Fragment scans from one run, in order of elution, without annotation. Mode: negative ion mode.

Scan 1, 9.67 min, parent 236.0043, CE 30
- 59.0127 (31)
- 61.9872 (999)
- 142.9977 (69)

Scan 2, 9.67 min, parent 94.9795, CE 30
- 76.9689 (999)
- 94.9796 (416)

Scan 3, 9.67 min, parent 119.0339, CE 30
- 51.3852 (215)
- 60.8480 (210)
- 61.9872 (999)
- 72.0219 (234)
- 94.0288 (703)
- 96.3205 (244)
- 107.7439 (260)
- 116.5145 (278)

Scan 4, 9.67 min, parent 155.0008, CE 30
- 58.9834 (22)
- 59.0127 (999)

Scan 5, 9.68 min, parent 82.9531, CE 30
- 55.0178 (8)
- 66.9581 (37)
- 82.9531 (999)

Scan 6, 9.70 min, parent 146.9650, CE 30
- 61.9872 (999)

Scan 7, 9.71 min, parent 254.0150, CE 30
- 61.9557 (23)
- 61.9872 (999)

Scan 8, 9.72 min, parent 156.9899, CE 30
- 59.0127 (999)
- 61.0169 (22)
- 112.9214 (42)

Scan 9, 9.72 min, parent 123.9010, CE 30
- 79.9563 (24)
- 94.0288 (7)
- 123.9011 (999)

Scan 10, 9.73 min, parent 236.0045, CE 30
- 59.0127 (20)
- 61.9872 (999)
- 142.9976 (68)

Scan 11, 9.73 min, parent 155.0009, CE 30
- 59.0127 (999)

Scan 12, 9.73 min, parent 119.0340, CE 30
- 59.0127 (999)
- 61.0294 (153)
- 61.9871 (234)
- 78.9665 (170)
- 119.0318 (200)

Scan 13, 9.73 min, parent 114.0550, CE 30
- 66.0338 (15)
- 86.0236 (8)
- 114.0550 (999)

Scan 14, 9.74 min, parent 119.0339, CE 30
- 51.5807 (350)
- 54.8055 (341)
- 59.3336 (322)
- 59.9119 (380)
- 61.9872 (999)
- 70.3464 (451)
- 87.6711 (358)
- 94.0288 (656)

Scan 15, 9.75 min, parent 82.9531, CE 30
- 55.0178 (8)
- 66.9582 (38)
- 82.9531 (999)

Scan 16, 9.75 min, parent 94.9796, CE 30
- 76.9690 (999)
- 94.9796 (428)

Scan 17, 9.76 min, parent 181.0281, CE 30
- 151.0174 (999)
- 181.0281 (349)

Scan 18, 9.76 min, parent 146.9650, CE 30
- 57.9746 (30)
- 61.9873 (999)

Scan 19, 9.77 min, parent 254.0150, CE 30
- 61.9872 (999)

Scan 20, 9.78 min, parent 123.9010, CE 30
- 79.9562 (15)
- 123.9010 (999)

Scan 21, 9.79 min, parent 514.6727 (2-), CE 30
- 78.9579 (999)
- 96.9685 (51)
- 134.0462 (359)
- 158.9245 (72)
- 174.9794 (32)
- 175.9572 (27)
- 211.0008 (74)
- 254.9462 (22)
- 272.9569 (79)
- 290.9676 (21)
- 297.2253 (25)
- 315.0229 (85)
- 339.0781 (84)
- 346.0554 (83)
- 352.9229 (24)
- 357.0889 (88)
- 408.0116 (124)
- 419.0447 (41)
- 603.3238 (96)
- 621.3340 (61)
- 683.2902 (137)
- 686.1417 (83)
- 950.3861 (81)

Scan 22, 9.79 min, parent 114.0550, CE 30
- 66.0338 (16)
- 86.0236 (6)
- 114.0550 (999)

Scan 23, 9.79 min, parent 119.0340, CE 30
- 50.9511 (539)
- 61.9873 (999)
- 75.0056 (507)
- 94.0288 (725)
- 114.1107 (538)

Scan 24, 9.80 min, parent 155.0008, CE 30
- 59.0127 (999)

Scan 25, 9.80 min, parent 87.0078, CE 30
- 58.0048 (6)
- 59.0127 (45)
- 72.9920 (82)
- 87.0077 (999)

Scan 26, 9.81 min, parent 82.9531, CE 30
- 66.9582 (36)
- 82.9532 (999)

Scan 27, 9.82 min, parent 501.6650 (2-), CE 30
- 78.9580 (999)
- 96.9686 (57)
- 134.0463 (354)
- 158.9246 (64)
- 174.9794 (32)
- 175.9574 (24)
- 211.0009 (73)
- 254.2489 (23)
- 271.2101 (23)
- 272.9570 (73)
- 290.9679 (21)
- 315.0231 (85)
- 339.0782 (71)
- 346.0554 (72)
- 357.0888 (74)
- 408.0114 (119)
- 419.0449 (34)
- 577.3082 (92)
- 595.3190 (54)
- 657.2746 (125)
- 686.1414 (59)
- 924.3714 (57)

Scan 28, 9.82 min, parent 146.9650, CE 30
- 57.9746 (179)
- 61.9872 (999)
- 103.9557 (22)
- 146.9651 (29)

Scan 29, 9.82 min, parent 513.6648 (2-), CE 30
- 78.9580 (999)
- 96.9686 (56)
- 134.0463 (366)
- 158.9246 (65)
- 174.9794 (30)
- 211.0009 (80)
- 272.9570 (77)
- 290.9683 (21)
- 295.2099 (28)
- 315.0230 (77)
- 339.0783 (87)
- 346.0555 (78)
- 352.9239 (22)
- 357.0889 (87)
- 408.0116 (119)
- 419.0450 (44)
- 601.3082 (103)
- 619.3187 (49)
- 681.2748 (124)
- 682.2767 (20)
- 686.1415 (76)
- 948.3705 (52)

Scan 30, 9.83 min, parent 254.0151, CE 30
- 61.9872 (999)

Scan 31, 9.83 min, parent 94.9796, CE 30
- 76.9690 (999)
- 94.9796 (401)

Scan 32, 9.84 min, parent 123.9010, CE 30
- 79.9563 (19)
- 123.9011 (999)

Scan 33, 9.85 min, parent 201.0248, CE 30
- 59.0127 (999)
- 157.0348 (112)
- 159.0140 (32)
- 201.0249 (304)

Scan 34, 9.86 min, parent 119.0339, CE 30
- 50.1826 (494)
- 54.5252 (609)
- 59.6346 (563)
- 71.8353 (528)
- 87.3951 (534)
- 94.0287 (999)
- 113.1478 (533)

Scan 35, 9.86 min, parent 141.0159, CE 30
- 59.0128 (999)
- 141.0199 (33)

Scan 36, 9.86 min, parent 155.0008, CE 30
- 59.0128 (999)

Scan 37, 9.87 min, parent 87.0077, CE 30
- 58.0048 (7)
- 59.0127 (41)
- 72.9920 (78)
- 84.9921 (11)
- 87.0077 (999)

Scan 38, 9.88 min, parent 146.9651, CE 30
- 57.9745 (181)
- 59.0127 (22)
- 61.9873 (999)
- 146.9652 (27)

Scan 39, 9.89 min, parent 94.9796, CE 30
- 76.9690 (999)
- 94.9796 (368)

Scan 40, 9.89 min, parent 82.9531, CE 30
- 66.9581 (37)
- 82.9531 (999)

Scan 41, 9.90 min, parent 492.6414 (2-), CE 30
- 78.9580 (999)
- 96.9686 (54)
- 134.0463 (361)
- 158.9245 (68)
- 174.9795 (32)
- 211.0010 (81)
- 253.1628 (25)
- 272.9570 (81)
- 315.0230 (90)
- 339.0783 (81)
- 346.0555 (90)
- 352.9231 (26)
- 357.0888 (91)
- 408.0117 (129)
- 419.0453 (50)
- 510.8102 (21)
- 559.2617 (100)
- 577.2718 (55)
- 639.2281 (127)
- 640.2305 (22)
- 686.1408 (71)
- 906.3254 (51)

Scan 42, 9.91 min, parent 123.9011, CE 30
- 79.9562 (43)
- 94.0286 (6)
- 123.9010 (999)

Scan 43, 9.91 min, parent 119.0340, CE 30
- 51.3680 (389)
- 61.9871 (418)
- 65.7359 (507)
- 65.9336 (390)
- 76.6101 (426)
- 94.0289 (999)
- 100.6351 (479)

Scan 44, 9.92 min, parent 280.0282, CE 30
- 75.0077 (43)
- 129.0184 (28)
- 177.0398 (102)
- 195.0505 (999)

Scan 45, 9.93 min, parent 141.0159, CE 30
- 59.0127 (999)
- 141.0195 (35)

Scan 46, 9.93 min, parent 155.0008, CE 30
- 59.0128 (999)

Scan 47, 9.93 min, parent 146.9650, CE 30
- 61.9555 (21)
- 61.9872 (999)
- 146.9651 (29)

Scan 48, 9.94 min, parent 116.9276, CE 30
- 99.9248 (106)
- 116.9276 (999)

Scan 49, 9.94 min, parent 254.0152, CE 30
- 61.9557 (21)
- 61.9873 (999)

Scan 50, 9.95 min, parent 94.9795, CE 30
- 76.9690 (999)
- 94.9796 (383)

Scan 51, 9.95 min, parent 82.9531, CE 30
- 66.9581 (36)
- 82.9531 (999)

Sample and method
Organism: Mus musculus
Mass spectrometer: Thermo Q Exactive HF-X Orbitrap
Extract: acetonitrile/methanol/water 4/4/2
Genotype: wild type
Method: HILIC negative mode
Treatment: fed (control)
Material: Liver
Data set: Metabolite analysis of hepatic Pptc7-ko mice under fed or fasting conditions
